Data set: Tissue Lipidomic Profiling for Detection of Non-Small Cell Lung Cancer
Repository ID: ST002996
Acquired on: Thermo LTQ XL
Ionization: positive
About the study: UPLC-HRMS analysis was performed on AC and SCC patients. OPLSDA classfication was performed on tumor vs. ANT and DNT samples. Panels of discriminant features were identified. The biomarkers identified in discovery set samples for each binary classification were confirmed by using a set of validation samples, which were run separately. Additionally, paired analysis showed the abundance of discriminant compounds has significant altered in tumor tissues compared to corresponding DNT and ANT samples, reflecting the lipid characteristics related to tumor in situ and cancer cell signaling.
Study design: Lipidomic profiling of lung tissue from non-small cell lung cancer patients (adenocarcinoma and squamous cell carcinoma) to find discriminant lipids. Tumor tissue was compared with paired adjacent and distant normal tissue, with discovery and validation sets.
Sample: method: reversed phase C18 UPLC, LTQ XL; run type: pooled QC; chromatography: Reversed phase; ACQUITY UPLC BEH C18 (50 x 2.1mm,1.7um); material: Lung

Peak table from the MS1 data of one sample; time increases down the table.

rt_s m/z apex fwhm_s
760 87.848 4.4e4 4
760 429.640 2.3e4 4
760 770.568 2.2e4 10
760 966.689 2.0e4 11
760 618.682 1.5e4 9
760 315.655 1.4e4 5
760 241.674 1.3e4 8
760 788.702 1.3e4 9
760 53.519 1.1e4 6
760 772.624 9.4e3 6
760 53.513 8.8e3 11
760 68.743 8.7e3 10
760 60.419 8.3e3 10
760 774.564 8.0e3 6
760 78.914 7.5e3 15
761 251.143 1.4e4 6
761 202.919 8.8e3 4
761 702.541 8.5e3 13
762 798.633 3.1e4 17
762 811.627 1.4e4 5
762 212.148 1.1e4 11
762 190.953 1.1e4 7
763 241.676 1.0e4 10
763 815.677 9.9e3 8
763 970.714 6.9e3 10
764 734.602 3.8e4 18
764 225.148 1.5e4 21
764 256.174 1.0e4 43
764 53.520 7.1e3 10
765 197.122 4.5e4 5
765 198.988 2.9e4 12
765 429.644 1.8e4 9
765 811.708 1.6e4 8
765 195.122 1.1e4 11
765 197.116 7.6e3 7
765 54.017 7.6e3 11
765 716.556 2.4e4 19
767 799.637 2.0e4 17
767 280.162 1.3e4 102
767 790.557 1.1e4 15
767 282.278 6.2e3 21
769 87.296 4.4e4 12
769 644.594 4.4e4 18
769 167.012 1.8e4 44
769 90.054 1.5e4 5
769 184.073 1.2e4 27
769 890.659 7.7e3 10
769 795.949 6.4e3 8
769 197.046 6.1e3 7
769 53.515 4.1e3 5
769 100.075 3.9e3 21
770 730.571 1.8e4 15
770 284.294 4.6e3 13
770 54.023 4.2e3 8
771 197.130 2.7e4 11
771 100.111 1.2e4 11
771 817.639 7.7e3 8
771 729.560 5.5e3 10
771 60.044 4.5e3 12
772 186.043 1.9e4 52
772 838.684 6.6e3 15
772 299.276 5.5e3 28
772 283.018 4.4e3 35
773 760.617 1.1e4 7
773 785.677 9.4e3 6
773 87.407 6.5e3 6
773 194.060 4.4e3 30
774 840.644 2.2e4 29
774 170.065 1.2e4 11
774 599.577 4.9e3 7
774 810.609 4.2e3 6
774 54.020 3.9e3 7
774 194.117 3.4e3 20
774 146.080 8.3e3 17
775 61.064 8.8e4 6
775 778.572 5.4e4 17
775 88.075 5.0e4 15
775 837.681 1.5e4 18
775 96.044 9.7e3 25
775 776.577 7.0e3 22
775 197.210 4.4e3 15
776 60.080 3.4e4 9
776 150.112 1.2e4 18
776 825.652 7.2e3 29
776 239.148 4.4e3 25
776 300.202 4.0e3 11
776 344.335 3.9e3 9
776 199.000 3.3e3 16
777 61.039 1.2e4 24
777 430.406 1.1e4 11
777 121.119 9.3e3 7
777 198.997 7.4e3 19
777 429.630 7.1e3 7
778 824.661 9.0e3 13
778 311.017 5.3e3 12
778 242.176 5.1e3 18
778 761.638 4.2e3 11
778 315.645 4.1e3 9
778 756.576 4.1e3 23
778 258.169 3.8e3 13
778 758.567 3.1e3 10
779 74.096 6.3e3 63
779 842.653 4.0e3 11
779 241.666 4.0e3 9
779 216.159 3.2e3 14
780 197.128 1.8e4 11
780 822.633 1.2e4 23
780 110.059 8.5e3 63
780 373.341 4.7e3 33
780 328.247 3.4e3 17
783 59.048 3.2e4 36
783 104.106 1.3e4 27
783 189.358 3.7e3 12
785 130.158 3.0e4 37
785 260.185 3.2e3 22
785 189.372 2.9e3 17
788 754.572 4.5e4 23
788 430.412 5.2e3 33
788 123.091 3.6e3 26
790 103.111 1.0e5 17
790 324.216 6.6e3 29
792 171.149 6.1e4 100
792 610.621 2.3e4 19
792 97.075 9.2e3 35
792 587.545 4.2e3 14
792 359.370 4.2e3 16
792 72.080 2.3e3 21
795 221.059 5.9e3 35
795 187.126 4.1e3 51
795 373.305 3.6e3 18
795 83.060 2.6e3 14
797 721.554 9.4e3 18
797 598.581 8.2e3 14
797 343.335 4.4e3 21
797 121.126 2.8e3 20
799 766.570 8.4e3 23
799 714.600 8.2e3 25
799 781.591 6.5e3 9
799 197.116 3.6e3 26
802 686.569 4.9e4 16
802 716.556 3.3e4 21
802 144.101 7.6e3 30
802 690.601 7.5e3 25
802 116.070 6.0e3 37
802 388.253 5.4e3 44
802 847.685 5.3e3 12
804 772.582 5.3e4 18
804 773.585 2.5e4 21
804 720.550 1.9e4 21
804 198.985 1.5e4 25
804 62.059 1.4e4 44
804 618.542 1.1e4 25
804 822.597 1.0e4 16
804 644.557 9.7e3 32
804 241.660 5.5e3 32
804 667.526 5.3e3 16
804 1229.832 5.1e3 21
806 662.569 8.6e4 18
806 776.613 3.7e4 18
806 768.548 1.2e4 23
806 759.643 1.1e4 7
806 171.150 7.7e3 18
806 60.055 6.8e3 34
806 625.556 6.2e3 16
806 189.364 5.7e3 37
806 95.060 4.9e3 54
806 186.645 4.9e3 16
806 580.564 4.4e3 16
806 278.248 4.1e3 25
809 83.065 7.1e4 16
809 780.587 2.1e4 25
809 69.044 1.3e4 9
809 796.582 1.2e4 16
809 429.616 1.1e4 39
809 188.127 9.3e3 37
809 966.634 9.1e3 28
809 158.117 7.7e3 34
809 1492.130 6.8e3 9
809 189.350 6.7e3 44
809 315.638 6.5e3 18
809 189.342 6.2e3 21
809 68.739 5.0e3 37
809 190.942 4.7e3 30
809 189.337 4.5e3 42
809 1142.378 4.3e3 34
809 189.385 4.3e3 40
809 803.640 4.0e3 16
809 53.517 4.0e3 14
809 197.121 3.9e3 14
809 189.382 3.7e3 42
809 189.328 3.6e3 31
809 258.169 3.5e3 25
809 283.562 3.2e3 37
809 189.392 2.6e3 21
811 756.631 2.2e4 16
811 605.523 1.0e4 23
811 310.236 7.7e3 37
811 618.644 6.2e3 44
811 139.050 4.9e3 52
811 338.332 4.5e3 37
811 176.107 4.1e3 28
811 198.972 2.6e3 37
813 568.563 3.4e4 16
813 688.585 3.1e4 16
813 280.263 2.5e4 69
813 624.553 1.3e4 21
813 605.530 1.2e4 16
813 762.215 9.1e3 21
813 343.294 8.9e3 27
813 746.533 8.6e3 21
813 59.061 6.9e3 11
813 230.174 4.6e3 53
813 54.021 3.7e3 11
815 392.291 1.0e4 34
815 734.576 8.5e3 25
815 314.267 8.4e3 41
815 198.978 5.9e3 23
815 769.554 5.5e3 21
815 746.621 5.3e3 16
815 116.070 4.7e3 11
815 54.021 3.3e3 16
818 808.662 1.2e4 25
818 787.665 1.0e4 50
818 606.523 6.4e3 23
818 338.344 5.8e3 16
818 114.091 4.5e3 28
818 64.014 3.6e3 16
820 296.258 9.2e4 78
820 824.649 2.7e4 25
820 90.091 2.6e4 80
820 436.340 1.2e4 61
820 209.153 9.1e3 39
820 121.125 5.3e3 19
820 825.691 5.2e3 16
820 784.581 4.7e3 30
820 130.085 4.7e3 62
820 272.221 3.7e3 16
820 226.164 3.2e3 21
822 174.159 4.5e4 88
822 172.132 2.1e4 103
822 343.330 1.8e4 21
822 197.129 1.6e4 14
822 341.315 9.7e3 63
822 530.344 6.8e3 48
822 197.116 3.8e3 21
822 900.682 3.5e3 21
825 88.075 5.0e4 66
825 118.086 4.3e4 88
825 60.080 3.3e4 70
825 250.955 1.6e4 37
825 324.216 7.8e3 18
825 708.510 3.2e3 16
827 429.403 6.3e4 25
827 359.325 1.6e4 68
827 118.122 9.5e3 59
827 787.675 7.5e3 16
827 825.672 7.3e3 25
827 64.016 4.1e3 19
827 239.149 3.8e3 25
829 141.113 1.3e4 14
829 150.112 1.0e4 21
829 812.679 6.8e3 12
829 168.123 5.9e3 14
829 756.588 3.9e3 14
829 648.592 3.9e3 14
829 437.345 3.5e3 21
831 848.651 9.1e3 14
831 760.592 6.2e3 19
831 675.608 5.0e3 12
831 674.605 4.8e3 21
834 646.574 5.6e4 18
834 620.557 2.3e4 21
834 298.277 6.9e3 14
834 430.412 6.9e3 21
834 155.129 5.8e3 18
834 356.315 5.7e3 61
834 121.126 2.6e3 14
836 746.603 8.7e4 16
836 761.651 8.6e4 16
836 298.273 3.1e4 98
836 197.122 1.9e4 9
836 168.122 1.4e4 37
836 804.587 7.6e3 14
836 670.611 7.5e3 12
836 296.262 6.2e3 23
836 672.589 5.7e3 16
838 844.604 5.5e4 25
838 86.733 3.4e4 11
838 580.564 2.8e4 11
838 338.340 2.2e4 34
838 598.574 1.9e4 23
838 297.261 1.4e4 78
838 150.112 9.4e3 67
838 312.252 8.0e3 18
838 344.227 6.8e3 76
838 116.106 6.3e3 96
838 74.059 6.3e3 12
838 384.335 5.5e3 25
838 330.263 5.1e3 12
838 64.014 4.4e3 25
838 216.158 3.6e3 16
841 776.614 3.3e4 14
841 632.594 2.1e4 14
841 105.042 1.9e4 83
841 822.635 1.0e4 16
841 125.107 9.0e3 97
841 568.564 6.7e3 11
841 328.246 6.3e3 14
841 189.325 5.1e3 9
843 551.501 1.6e4 9
843 840.644 1.5e4 21
843 874.666 1.2e4 11
843 198.989 1.1e4 43
843 151.096 9.0e3 62
843 754.572 6.9e3 14
843 810.600 6.4e3 14
843 1111.746 6.1e3 30
843 54.026 4.8e3 14
845 818.587 9.1e4 21
845 802.629 4.0e4 16
845 591.493 2.9e4 16
845 866.659 1.8e4 18
845 798.633 1.5e4 30
845 406.327 1.2e4 76
845 606.578 9.2e3 16
845 186.221 6.3e3 23
845 607.465 4.5e3 11
848 667.524 8.7e4 14
848 850.665 7.0e4 14
848 825.681 3.9e4 14
848 805.676 3.2e4 11
848 662.612 1.5e4 11
848 1155.044 9.8e3 9
848 299.276 9.7e3 25
848 846.609 9.6e3 25
848 165.645 8.4e3 9
848 330.335 7.7e3 32
848 356.314 6.9e3 16
848 599.577 6.1e3 18
848 788.669 5.7e3 35
850 690.600 8.0e4 16
850 688.584 6.4e4 14
850 197.127 3.6e4 14
850 683.497 3.3e4 16
850 70.939 1.3e4 16
850 870.617 1.1e4 16
850 177.035 1.1e4 43
850 54.012 7.8e3 18
850 802.675 7.3e3 30
850 197.047 7.1e3 32
850 320.991 5.5e3 21
850 283.562 4.8e3 18
850 1142.377 4.3e3 18
852 83.181 6.1e4 9
852 829.676 5.8e4 16
852 68.063 4.9e4 9
852 662.598 4.0e4 14
852 328.283 1.5e4 73
852 799.639 1.2e4 7
852 274.273 7.9e3 39
854 824.649 7.1e4 14
854 385.349 6.6e4 46
854 782.603 4.7e4 14
854 617.508 4.0e4 14
854 1146.326 3.0e4 7
854 640.585 1.7e4 11
854 103.094 1.6e4 9
854 209.153 1.4e4 32
854 786.598 1.3e4 34
854 622.574 1.1e4 14
854 300.201 1.1e4 37
854 186.148 8.0e3 34
854 54.009 6.0e3 16
854 54.016 4.7e3 16
854 198.937 4.6e3 23
857 806.602 4.7e4 9
857 552.568 1.8e4 14
857 203.052 1.4e4 11
857 218.138 1.4e4 36
857 205.085 8.7e3 44
857 388.253 6.2e3 9
859 803.660 1.9e4 11
859 429.408 1.6e4 23
859 59.061 5.4e3 21
859 172.152 4.7e3 11
861 664.584 8.3e4 7
861 826.665 7.6e4 11
861 704.555 6.7e4 11
861 578.584 5.6e4 9
861 343.294 1.2e4 16
861 310.237 1.0e4 11
861 798.598 1.0e4 39
861 646.574 8.1e3 11
861 386.353 8.1e3 32
861 436.339 5.4e3 9
863 643.524 6.9e4 9
863 800.650 6.6e4 16
863 71.065 5.5e4 7
863 666.600 4.9e4 16
863 197.131 2.9e4 16
